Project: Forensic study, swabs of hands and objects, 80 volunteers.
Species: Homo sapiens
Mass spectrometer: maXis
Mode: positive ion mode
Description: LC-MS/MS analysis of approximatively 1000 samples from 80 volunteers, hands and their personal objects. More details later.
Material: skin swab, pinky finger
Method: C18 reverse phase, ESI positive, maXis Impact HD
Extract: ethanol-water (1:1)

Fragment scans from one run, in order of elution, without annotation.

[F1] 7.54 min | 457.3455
457.344 | 100
455.383 | 14
455.340 | 13
451.119 | 17
424.227 | 21
423.163 | 11
421.892 | 21
421.329 | 14
419.067 | 10
416.244 | 13
412.892 | 10
411.706 | 13
394.967 | 13
382.266 | 13
355.184 | 11
341.976 | 13
338.101 | 10
336.181 | 15
315.229 | 22
314.234 | 18
297.232 | 22
287.858 | 22
277.703 | 13
272.257 | 15
255.062 | 16
203.046 | 9
195.062 | 21
80.947 | 17

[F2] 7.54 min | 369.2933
369.293 | 100
367.217 | 6
367.134 | 6
345.178 | 9
342.174 | 11
339.158 | 5
336.309 | 6
321.211 | 3
313.167 | 10
253.106 | 8
252.885 | 7
207.217 | 11
175.097 | 12
148.119 | 11
131.007 | 8
113.105 | 8

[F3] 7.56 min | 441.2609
441.266 | 100
439.320 | 11
439.178 | 12
405.241 | 11
402.281 | 10
401.226 | 11
387.927 | 12
374.937 | 10
372.803 | 10
369.219 | 11
354.791 | 13
326.919 | 4
326.031 | 16
320.840 | 9
308.297 | 15
283.042 | 5
281.092 | 16
268.941 | 22
267.883 | 13
235.968 | 9
221.139 | 16
180.986 | 10
179.140 | 21
119.019 | 17

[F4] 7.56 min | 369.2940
369.293 | 100
362.330 | 17
339.147 | 34
333.319 | 51
327.185 | 31
325.315 | 53
324.323 | 62
304.212 | 34
303.862 | 24
286.194 | 31
268.254 | 32
253.866 | 31
217.967 | 19

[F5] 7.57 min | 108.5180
96.012 | 51
90.950 | 93
89.012 | 100

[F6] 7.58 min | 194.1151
178.988 | 37
170.958 | 62
152.997 | 52
138.059 | 43
135.041 | 56
132.026 | 100

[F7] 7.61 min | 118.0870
118.086 | 100
96.174 | 17
84.544 | 15

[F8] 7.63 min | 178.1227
178.124 | 100
155.974 | 29
148.165 | 21
97.995 | 40

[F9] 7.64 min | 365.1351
365.134 | 100
348.324 | 20
347.305 | 18
347.190 | 13
327.203 | 17
218.951 | 17
174.110 | 18
172.132 | 17
144.969 | 15
138.899 | 12
105.036 | 19
99.116 | 16

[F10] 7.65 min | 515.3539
515.360 | 100
513.525 | 16
512.431 | 18
503.216 | 16
483.074 | 13
472.766 | 14
457.317 | 16
457.278 | 13
453.241 | 19
447.348 | 14
445.126 | 18
382.243 | 27
378.919 | 12
375.896 | 14
351.176 | 15
340.129 | 14
309.103 | 18
280.150 | 17
252.882 | 14
239.072 | 22
216.049 | 14
190.920 | 22
187.058 | 24
184.139 | 12
151.826 | 18
130.160 | 18
117.086 | 17
100.082 | 18

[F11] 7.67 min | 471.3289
471.330 | 100
469.390 | 25
453.334 | 13
451.304 | 16
449.794 | 19
436.159 | 23
432.348 | 12
413.260 | 18
410.017 | 21
403.231 | 17
397.032 | 21
371.944 | 18
367.144 | 13
363.178 | 12
357.281 | 15
352.910 | 17
343.853 | 12
317.353 | 20
302.851 | 11
282.875 | 21
248.025 | 15
235.157 | 23
222.931 | 15
215.065 | 16
210.054 | 18
209.084 | 21
140.071 | 16
121.104 | 22

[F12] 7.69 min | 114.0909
114.091 | 100
111.017 | 22

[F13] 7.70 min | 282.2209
282.219 | 100
272.163 | 3
265.238 | 9
263.228 | 14
262.229 | 13
259.914 | 17
249.175 | 11
247.249 | 22
242.239 | 10
241.216 | 13
235.874 | 9
226.146 | 15
225.148 | 15
224.141 | 18
211.129 | 10
210.135 | 15
170.094 | 13
168.034 | 2
167.172 | 12
140.997 | 12
134.998 | 17
134.087 | 6
83.088 | 10
80.953 | 8

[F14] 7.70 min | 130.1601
130.158 | 100
120.091 | 13
120.028 | 31
114.977 | 34
112.951 | 34
111.016 | 44
109.030 | 16
88.028 | 39

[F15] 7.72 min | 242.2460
242.249 | 100
239.011 | 20
227.196 | 17
220.977 | 24
201.108 | 28
187.072 | 30
147.078 | 24
106.952 | 27
97.098 | 31

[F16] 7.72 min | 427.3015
427.300 | 100
425.374 | 18
425.285 | 39
415.940 | 8
413.196 | 10
411.343 | 13
389.248 | 12
382.768 | 18
381.307 | 14
375.364 | 6
374.068 | 11
368.926 | 19
368.044 | 11
322.313 | 16
315.120 | 10
299.805 | 19
285.116 | 20
274.984 | 5
274.931 | 8
261.049 | 12
233.055 | 14
219.054 | 21
207.017 | 27
191.943 | 13
185.891 | 9
184.903 | 20
182.892 | 12
167.056 | 19

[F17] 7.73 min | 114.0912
114.090 | 100
90.946 | 25

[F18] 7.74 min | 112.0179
112.016 | 54
110.010 | 49
109.023 | 35
108.877 | 6
107.006 | 48
106.017 | 44
104.016 | 62
101.031 | 29
101.012 | 100
100.015 | 63
98.009 | 86
97.008 | 41

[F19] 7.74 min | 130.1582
130.160 | 100
119.017 | 53
111.149 | 18
111.020 | 84
78.999 | 58

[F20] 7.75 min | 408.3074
391.335 | 15
362.342 | 14
362.307 | 16
349.888 | 13
342.807 | 13
266.172 | 15
251.177 | 10
250.176 | 100
236.170 | 12
222.178 | 11
221.172 | 39
212.148 | 11
209.082 | 13
206.148 | 21
184.883 | 12
183.072 | 16
178.114 | 11
164.109 | 17
137.080 | 10
136.077 | 16
133.088 | 13
125.038 | 13
122.055 | 12
101.059 | 12
94.020 | 12
82.019 | 13
81.021 | 12
80.949 | 11

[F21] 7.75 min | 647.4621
647.462 | 100
645.277 | 10
645.151 | 20
644.691 | 9
644.570 | 14
639.940 | 13
609.323 | 13
601.190 | 14
588.850 | 10
530.191 | 9
515.379 | 15
482.258 | 11
416.853 | 10
393.199 | 10
377.687 | 15
366.182 | 12
347.190 | 9
337.093 | 10
333.138 | 11
322.317 | 18
320.300 | 17
317.117 | 11
213.044 | 11
196.016 | 12
177.105 | 14
172.793 | 16
133.086 | 16
114.067 | 16

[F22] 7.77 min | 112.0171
110.016 | 46
100.031 | 52
100.014 | 100
99.015 | 72
98.013 | 64
97.010 | 59

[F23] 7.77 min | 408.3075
406.724 | 34
406.010 | 52
391.305 | 27
391.211 | 53
380.031 | 45
365.110 | 41
362.319 | 45
328.189 | 45
312.124 | 39
308.108 | 47
302.374 | 32
267.191 | 49
266.168 | 40
263.235 | 27
262.207 | 50
253.160 | 34
251.181 | 33
250.180 | 39
221.173 | 100
220.997 | 44
211.055 | 58
206.163 | 44
195.104 | 34
172.109 | 36
151.090 | 38
150.092 | 40
136.070 | 50
101.083 | 35

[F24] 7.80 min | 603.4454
600.483 | 48
600.415 | 37
595.908 | 71
595.258 | 37
570.989 | 52
561.316 | 47
467.357 | 44
464.290 | 51
448.854 | 40
423.077 | 41
421.109 | 59
415.352 | 48
365.110 | 42
363.270 | 48
355.821 | 37
349.182 | 59
331.199 | 59
311.215 | 56
309.201 | 69
298.155 | 70
246.840 | 56
235.916 | 59
218.998 | 49
206.120 | 100
177.166 | 77
140.076 | 88
113.130 | 64
107.090 | 54

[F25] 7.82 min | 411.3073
411.302 | 100
409.381 | 11
395.322 | 11
394.323 | 11
388.847 | 18
376.393 | 19
371.147 | 12
361.275 | 26
321.941 | 13
299.911 | 8
283.885 | 21
268.110 | 17
245.084 | 9
173.028 | 19
172.140 | 20
172.116 | 19
157.001 | 17
108.050 | 16

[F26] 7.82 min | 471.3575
469.400 | 41
469.344 | 38
469.155 | 84
466.476 | 32
435.917 | 62
431.839 | 50
420.199 | 46
416.341 | 71
415.218 | 50
413.255 | 54
401.934 | 100
351.365 | 35
349.969 | 31
329.205 | 62
311.196 | 62
287.022 | 57
281.175 | 84
267.099 | 75
262.825 | 93
261.991 | 63
237.017 | 69
228.047 | 68
190.897 | 84
185.885 | 69
169.040 | 79
139.077 | 43

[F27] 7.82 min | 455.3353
455.333 | 100
433.298 | 45
416.223 | 36
413.269 | 38
393.218 | 38
390.267 | 45
387.265 | 30
383.226 | 40
377.153 | 35
372.822 | 27
345.210 | 30
343.945 | 23
341.156 | 9
338.108 | 31
318.885 | 17
318.012 | 32
313.195 | 35
291.078 | 35
284.864 | 28
281.172 | 26
272.805 | 25
270.812 | 37
252.888 | 20
215.053 | 34
205.757 | 11
199.007 | 30
172.116 | 46
163.069 | 11

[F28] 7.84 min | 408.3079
391.379 | 39
390.306 | 45
367.178 | 41
347.152 | 39
327.076 | 39
295.117 | 35
292.929 | 42
283.258 | 43
255.840 | 36
250.174 | 73
239.244 | 41
239.154 | 35
223.177 | 40
222.186 | 39
221.169 | 100
220.158 | 36
206.142 | 41
179.123 | 36
172.111 | 48
170.085 | 39
165.106 | 62
165.085 | 37
158.962 | 52
150.087 | 36
136.062 | 54
135.002 | 34
110.135 | 36
90.993 | 30

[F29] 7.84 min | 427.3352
427.339 | 100
425.282 | 12
403.322 | 12
398.383 | 10
387.922 | 6
387.163 | 12
385.967 | 10
363.269 | 14
361.335 | 11
339.769 | 9
337.052 | 5
335.106 | 9
333.289 | 19
329.208 | 9
322.373 | 18
322.330 | 9
306.887 | 8
298.978 | 11
293.858 | 12
290.871 | 10
289.252 | 10
233.073 | 16
203.049 | 7
190.903 | 12
184.881 | 13
166.891 | 13
155.942 | 11
107.966 | 12

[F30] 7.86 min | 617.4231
617.416 | 100
615.600 | 15
615.460 | 18
615.033 | 17
614.589 | 16
614.468 | 18
584.362 | 25
572.724 | 15
572.448 | 25
550.708 | 15
544.637 | 19
495.292 | 12
481.856 | 19
468.419 | 15
413.296 | 13
399.229 | 31
392.836 | 14
337.100 | 23
326.775 | 35
321.325 | 17
318.821 | 20
311.312 | 21
295.053 | 23
283.889 | 19
269.153 | 19
259.939 | 18
250.073 | 14
229.145 | 24

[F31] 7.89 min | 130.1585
130.161 | 100
120.023 | 25
119.017 | 19
111.020 | 29
109.018 | 11
108.868 | 20
106.010 | 25

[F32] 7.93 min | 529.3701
529.370 | 100
527.156 | 9
520.390 | 6
513.367 | 6
510.502 | 7
509.474 | 6
500.735 | 6
491.455 | 7
484.092 | 7
483.017 | 8
474.289 | 8
465.228 | 7
463.818 | 6
449.060 | 6
415.170 | 8
398.820 | 5
388.134 | 7
387.958 | 9
372.911 | 7
365.128 | 9
362.887 | 8
309.044 | 8
248.949 | 7
194.945 | 8
192.784 | 7
184.069 | 9
177.118 | 10
116.050 | 9

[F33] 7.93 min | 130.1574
130.160 | 100
116.968 | 25
115.968 | 28
112.964 | 39
111.021 | 37
106.017 | 30
100.021 | 24
98.015 | 21

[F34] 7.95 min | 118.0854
118.085 | 100
103.959 | 13
91.052 | 24
89.070 | 19

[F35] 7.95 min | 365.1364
365.138 | 100
363.300 | 20
361.872 | 29
348.320 | 19
319.954 | 12
316.946 | 31
284.871 | 25
225.112 | 10
218.081 | 21
217.031 | 22
199.010 | 28
197.058 | 24
191.945 | 30
182.892 | 28
173.119 | 26
151.014 | 28
93.068 | 26

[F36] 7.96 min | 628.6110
626.496 | 40
626.461 | 51
625.493 | 100
598.570 | 35
547.122 | 46
526.257 | 35
514.449 | 51
507.166 | 45
469.224 | 41
457.261 | 50
433.220 | 36
382.787 | 54
370.783 | 44
353.227 | 43
323.327 | 49
321.319 | 88
320.317 | 41
318.967 | 39
309.299 | 42
308.293 | 42
301.062 | 39
271.104 | 56
244.170 | 56
221.207 | 40
209.116 | 64
201.046 | 56
176.962 | 47
133.979 | 52

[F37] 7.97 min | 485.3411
485.341 | 100
482.507 | 13
482.306 | 17
443.710 | 14
442.137 | 13
381.886 | 15
365.927 | 17
354.394 | 17
354.346 | 13
354.316 | 19
352.306 | 13
350.844 | 17
323.052 | 17
314.830 | 13
306.822 | 14
272.855 | 14
258.812 | 21
246.100 | 14
240.846 | 17
222.110 | 13
212.948 | 18
175.147 | 15
162.899 | 17
137.099 | 17
133.097 | 19
125.029 | 16
99.118 | 13
96.916 | 20

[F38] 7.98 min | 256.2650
256.265 | 100
254.291 | 11
244.149 | 27
241.025 | 24
238.231 | 19
216.265 | 13
215.121 | 18
207.006 | 16
191.984 | 19
189.007 | 14
171.096 | 21
168.114 | 16
123.116 | 21
115.964 | 20

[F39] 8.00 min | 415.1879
415.192 | 100
413.370 | 25
413.318 | 24
413.259 | 23
413.059 | 22
411.698 | 18
375.149 | 31
370.929 | 18
366.829 | 27
353.299 | 22
328.150 | 19
297.692 | 29
296.130 | 34
281.093 | 40
266.035 | 27
257.270 | 35
247.878 | 20
231.060 | 40
211.087 | 33
210.092 | 30
183.056 | 31
172.117 | 33
165.071 | 25
147.971 | 31
131.164 | 33
116.052 | 48
110.108 | 32
99.041 | 45

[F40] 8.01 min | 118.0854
118.084 | 100
114.977 | 30
113.965 | 26
108.966 | 20

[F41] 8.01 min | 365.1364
365.136 | 100
363.298 | 22
363.187 | 28
361.983 | 14
349.201 | 17
347.331 | 22
336.893 | 13
321.907 | 21
320.820 | 24
303.807 | 25
303.129 | 20
279.073 | 31
267.955 | 15
265.131 | 28
263.003 | 28
219.066 | 36
185.001 | 36
178.877 | 26
172.143 | 11
170.073 | 35
167.030 | 34
109.099 | 27
107.086 | 28

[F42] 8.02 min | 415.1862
415.184 | 100
413.315 | 30
413.266 | 63
395.208 | 17
393.270 | 17
373.318 | 33
359.159 | 31
334.917 | 23
333.729 | 9
332.108 | 21
331.818 | 9
325.823 | 24
322.027 | 26
312.050 | 25
296.913 | 11
296.708 | 13
271.143 | 21
257.088 | 23
244.922 | 25
243.922 | 25
243.075 | 23
229.217 | 19
222.988 | 16
190.042 | 28
184.887 | 20
173.122 | 27
172.122 | 25
116.052 | 27

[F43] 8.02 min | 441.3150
441.318 | 100
439.282 | 11
436.076 | 9
412.363 | 17
399.312 | 13
395.773 | 16
385.140 | 14
380.302 | 6
379.891 | 7
371.829 | 15
353.186 | 17
347.786 | 17
346.786 | 8
331.051 | 15
294.234 | 20
284.797 | 16
273.098 | 18
258.013 | 19
249.002 | 13
239.982 | 19
239.155 | 18
217.008 | 17
214.916 | 17
186.998 | 17
184.890 | 14
147.121 | 18
119.082 | 17
100.991 | 23

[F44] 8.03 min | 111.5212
109.018 | 100
108.011 | 11
107.008 | 24
106.017 | 34
101.868 | 21
101.017 | 22
100.015 | 35
99.971 | 22
98.003 | 24
97.952 | 13
97.028 | 23
97.008 | 72
91.009 | 26
90.003 | 17
88.005 | 26
87.009 | 33
79.997 | 32
78.999 | 35

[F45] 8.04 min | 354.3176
354.319 | 80
349.397 | 21
349.315 | 24
332.304 | 27
331.354 | 16
331.300 | 100
313.289 | 21
305.264 | 21
267.262 | 22
226.950 | 14
213.886 | 18
163.117 | 14
159.110 | 18
149.093 | 27
147.083 | 16
135.077 | 16
131.088 | 16
129.073 | 39
117.086 | 19
117.071 | 31
113.081 | 41
111.084 | 18
101.046 | 24
99.062 | 28
99.043 | 21
95.110 | 14
95.017 | 15
83.967 | 26

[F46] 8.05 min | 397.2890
397.292 | 100
395.283 | 8
379.213 | 15
377.288 | 9
367.262 | 9
365.223 | 10
354.192 | 8
353.836 | 11
351.827 | 8
349.170 | 8
343.326 | 11
337.786 | 11
327.843 | 8
312.889 | 8
296.150 | 12
288.901 | 14
244.148 | 9
228.811 | 10
226.947 | 12
199.072 | 10
195.893 | 11
185.006 | 10
184.881 | 15
172.112 | 13
158.978 | 8
143.010 | 12
126.963 | 13
118.045 | 11

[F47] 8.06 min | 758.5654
758.560 | 100
757.026 | 34
755.523 | 28
751.398 | 38
727.999 | 30
724.164 | 40
715.704 | 28
705.419 | 30
702.002 | 33
696.892 | 35
474.652 | 28
464.816 | 31
457.193 | 31
431.306 | 36
389.231 | 31
378.792 | 33
366.132 | 34
358.756 | 30
331.220 | 39
331.166 | 30
330.154 | 30
323.202 | 41
322.877 | 28
309.100 | 49
283.155 | 31
229.795 | 28
205.102 | 30
133.083 | 31

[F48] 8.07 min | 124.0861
124.084 | 100
124.057 | 29
124.039 | 48
123.090 | 25

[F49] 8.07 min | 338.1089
336.199 | 34
319.290 | 65
319.262 | 55
298.306 | 48
280.742 | 54
250.866 | 70
241.123 | 63
227.103 | 63
198.181 | 62
184.887 | 25
179.071 | 76
172.044 | 66
133.097 | 100
125.033 | 62
97.065 | 72

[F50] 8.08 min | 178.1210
178.121 | 100
155.964 | 6
136.077 | 38
134.062 | 37
119.065 | 9
119.047 | 35
104.855 | 24
94.905 | 26

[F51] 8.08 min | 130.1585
130.160 | 100
124.982 | 23
116.970 | 28
113.956 | 27
111.048 | 41
111.019 | 95
105.873 | 24
97.012 | 48
86.084 | 7
79.961 | 37
